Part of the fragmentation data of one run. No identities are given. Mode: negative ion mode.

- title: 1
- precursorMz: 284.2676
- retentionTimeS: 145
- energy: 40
202.0788 (999)
203.0868 (775)
284.2673 (261)
201.0711 (253)
131.0907 (40)
195.0577 (31)
144.1342 (30)
202.0573 (19)
$$$$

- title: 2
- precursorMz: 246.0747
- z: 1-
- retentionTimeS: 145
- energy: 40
202.0788 (999)
203.0872 (941)
164.0717 (557)
201.0716 (286)
147.0457 (204)
72.0093 (83)
202.0558 (64)
203.0516 (48)
84.1001 (35)
122.8367 (32)
$$$$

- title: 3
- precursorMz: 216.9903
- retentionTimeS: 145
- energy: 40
59.0139 (999)
61.9885 (694)
174.9928 (302)
202.0788 (273)
203.0873 (231)
117.9583 (80)
201.0717 (71)
132.0127 (34)
132.9826 (24)
$$$$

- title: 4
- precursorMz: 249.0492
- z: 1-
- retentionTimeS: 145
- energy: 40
202.0788 (999)
203.0870 (758)
61.9884 (528)
201.0714 (287)
203.0500 (49)
149.9203 (46)
135.9522 (30)
51.9066 (27)
$$$$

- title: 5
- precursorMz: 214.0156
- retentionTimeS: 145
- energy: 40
202.0788 (999)
132.0125 (991)
203.0870 (821)
201.0717 (233)
114.9840 (59)
214.0172 (39)
61.9882 (33)
133.9680 (33)
138.0948 (32)
142.9683 (30)
206.8952 (29)
$$$$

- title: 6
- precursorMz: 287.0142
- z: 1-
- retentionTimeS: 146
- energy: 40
202.0788 (999)
203.0871 (780)
132.0125 (703)
201.0708 (280)
187.9818 (192)
287.0143 (132)
153.9944 (59)
57.9702 (31)
$$$$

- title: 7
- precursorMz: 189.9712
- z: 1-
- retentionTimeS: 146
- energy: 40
132.0126 (999)
90.9389 (625)
189.9715 (201)
134.8459 (104)
$$$$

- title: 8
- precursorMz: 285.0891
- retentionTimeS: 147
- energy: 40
202.0788 (999)
203.0867 (747)
201.0718 (289)
132.0129 (204)
130.0874 (90)
186.0573 (55)
285.0898 (40)
207.9856 (28)
261.9551 (27)
$$$$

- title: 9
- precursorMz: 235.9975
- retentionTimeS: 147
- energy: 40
59.0139 (999)
202.0788 (578)
203.0869 (511)
201.0719 (148)
153.9948 (51)
72.9732 (43)
191.9835 (41)
128.0156 (33)
132.9711 (29)
176.9610 (27)
210.7967 (18)
147.9958 (18)
146.8791 (17)
179.8256 (17)
57.9681 (17)
$$$$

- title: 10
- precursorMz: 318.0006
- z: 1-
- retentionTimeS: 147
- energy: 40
202.0788 (999)
203.0870 (840)
201.0716 (215)
235.9999 (155)
153.9944 (135)
59.0140 (105)
154.9764 (71)
72.9730 (57)
128.0155 (50)
99.0082 (38)
315.0674 (37)
70.0135 (30)
$$$$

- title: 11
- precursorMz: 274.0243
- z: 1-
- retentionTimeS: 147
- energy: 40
202.0788 (999)
203.0867 (810)
201.0711 (242)
132.9821 (151)
61.9885 (94)
214.0037 (83)
132.0128 (54)
77.9634 (26)
67.0423 (25)
$$$$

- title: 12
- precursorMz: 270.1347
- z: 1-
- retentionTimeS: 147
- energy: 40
202.0788 (999)
203.0869 (903)
201.0714 (247)
202.1030 (65)
138.0687 (38)
202.9775 (35)
270.1366 (32)
58.0104 (29)
183.0436 (28)
$$$$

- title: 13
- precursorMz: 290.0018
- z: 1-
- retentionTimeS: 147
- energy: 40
202.0788 (999)
203.0873 (744)
201.0719 (230)
148.9594 (69)
229.9801 (63)
201.0290 (36)
132.0128 (30)
53.9890 (28)
164.9445 (27)
$$$$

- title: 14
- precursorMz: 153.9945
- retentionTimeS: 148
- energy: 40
72.9732 (999)
68.7391 (541)
$$$$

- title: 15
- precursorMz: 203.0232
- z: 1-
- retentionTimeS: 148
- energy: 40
59.0140 (999)
201.0720 (439)
203.0243 (130)
53.9587 (51)
80.9213 (47)
$$$$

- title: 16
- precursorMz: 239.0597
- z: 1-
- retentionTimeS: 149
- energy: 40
202.0788 (999)
223.0282 (818)
203.0866 (809)
201.0713 (235)
59.0140 (104)
91.0224 (83)
61.9884 (77)
74.9909 (69)
116.9288 (60)
194.9062 (58)
195.1390 (32)
87.0747 (28)
211.9383 (25)
$$$$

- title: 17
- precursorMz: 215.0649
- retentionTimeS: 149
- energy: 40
61.9884 (999)
202.0788 (446)
203.0867 (365)
201.0718 (119)
115.9034 (47)
133.0159 (41)
130.0873 (30)
132.0130 (27)
202.1028 (20)
99.9258 (20)
65.9216 (13)
97.9463 (13)
63.9113 (13)
55.9081 (13)
68.9723 (12)
202.0578 (10)
$$$$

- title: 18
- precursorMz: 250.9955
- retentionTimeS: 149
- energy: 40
202.0788 (999)
203.0869 (759)
166.0178 (323)
84.9906 (196)
201.0713 (181)
79.9578 (51)
61.9885 (42)
220.0526 (31)
$$$$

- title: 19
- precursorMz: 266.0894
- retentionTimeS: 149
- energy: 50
202.0788 (999)
203.0871 (759)
201.0711 (270)
134.0476 (62)
61.9884 (45)
201.0272 (31)
235.8855 (30)
59.0240 (28)
248.2696 (28)
107.9351 (27)
197.0403 (27)
55.9916 (27)
218.8089 (27)
202.0587 (18)
$$$$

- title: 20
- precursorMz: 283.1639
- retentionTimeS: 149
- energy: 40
130.0874 (999)
202.0788 (235)
203.0871 (191)
283.1635 (115)
201.0718 (54)
59.0140 (21)
201.0244 (13)
$$$$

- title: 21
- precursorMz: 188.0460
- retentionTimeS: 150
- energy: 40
130.0874 (999)
188.0462 (159)
58.0549 (35)
78.9993 (32)
$$$$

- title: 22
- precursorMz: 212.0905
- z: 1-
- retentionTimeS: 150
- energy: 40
131.0911 (999)
202.0788 (777)
203.0872 (595)
130.0874 (356)
201.0720 (191)
83.9311 (62)
59.0140 (31)
169.0207 (28)
101.9421 (28)
202.0573 (18)
$$$$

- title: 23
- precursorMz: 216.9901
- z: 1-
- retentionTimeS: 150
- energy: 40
61.9884 (999)
59.0139 (556)
202.0788 (258)
203.0869 (193)
174.9928 (170)
117.9581 (112)
201.0715 (61)
132.0123 (53)
132.9819 (13)
63.9927 (12)
$$$$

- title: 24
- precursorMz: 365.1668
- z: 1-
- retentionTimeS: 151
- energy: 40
130.0874 (999)
202.0788 (801)
203.0864 (670)
283.1640 (335)
201.0718 (230)
212.0910 (112)
201.0936 (35)
59.0139 (31)
258.7497 (26)
305.2408 (25)
$$$$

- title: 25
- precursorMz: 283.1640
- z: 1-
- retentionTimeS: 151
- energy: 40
130.0875 (999)
202.0788 (952)
131.0910 (869)
203.0870 (750)
201.0718 (230)
68.9303 (28)
105.0064 (26)
183.8825 (25)
58.9414 (24)
71.9246 (23)
$$$$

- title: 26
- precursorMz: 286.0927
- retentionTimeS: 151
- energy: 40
202.0788 (999)
203.0862 (866)
201.0719 (240)
132.0128 (197)
133.0154 (94)
131.0913 (69)
202.1029 (56)
286.0925 (50)
130.0870 (48)
226.0676 (44)
204.0871 (38)
117.0983 (35)
96.9323 (33)
105.0666 (28)
$$$$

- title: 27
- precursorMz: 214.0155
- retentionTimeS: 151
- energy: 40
202.0788 (999)
132.0126 (963)
203.0867 (844)
201.0716 (243)
132.0926 (120)
130.0876 (99)
61.9885 (77)
202.1031 (53)
114.9839 (43)
132.9819 (38)
214.0132 (36)
131.0910 (35)
54.0108 (31)
147.1695 (30)
170.7874 (30)
70.9361 (26)
$$$$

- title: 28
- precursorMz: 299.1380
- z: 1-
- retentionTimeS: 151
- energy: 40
130.0874 (999)
202.0788 (765)
203.0865 (596)
201.0716 (183)
299.1354 (28)
282.9674 (26)
246.0382 (23)
$$$$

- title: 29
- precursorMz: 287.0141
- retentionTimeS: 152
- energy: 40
202.0788 (999)
203.0864 (864)
132.0125 (339)
201.0711 (233)
287.0155 (62)
187.9826 (50)
134.0081 (44)
85.0998 (29)
61.9880 (29)
$$$$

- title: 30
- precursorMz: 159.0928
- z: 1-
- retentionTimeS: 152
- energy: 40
116.9287 (999)
114.9493 (288)
99.9257 (187)
159.0931 (109)
114.9210 (81)
114.9342 (62)
59.0139 (53)
84.9390 (34)
128.1223 (33)
131.0243 (29)
156.8615 (28)
60.9987 (27)
$$$$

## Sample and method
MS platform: Thermo Orbitrap Exploris 120
Run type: pooled QC
Sample: chromatography: HILIC; Atlantis Premier BEH Z-HILIC Column (2.1 × 100 mm, 1.7 μm); material: Tumor cells
Project: Metabolic Flux Analysis of Glycolysis and the Pentose Phosphate Pathway Using U-¹³C-Glucose Stable Isotope Tracing in Wild-type and sgTIGAR HT-29 Cl.16E Cells
Accession: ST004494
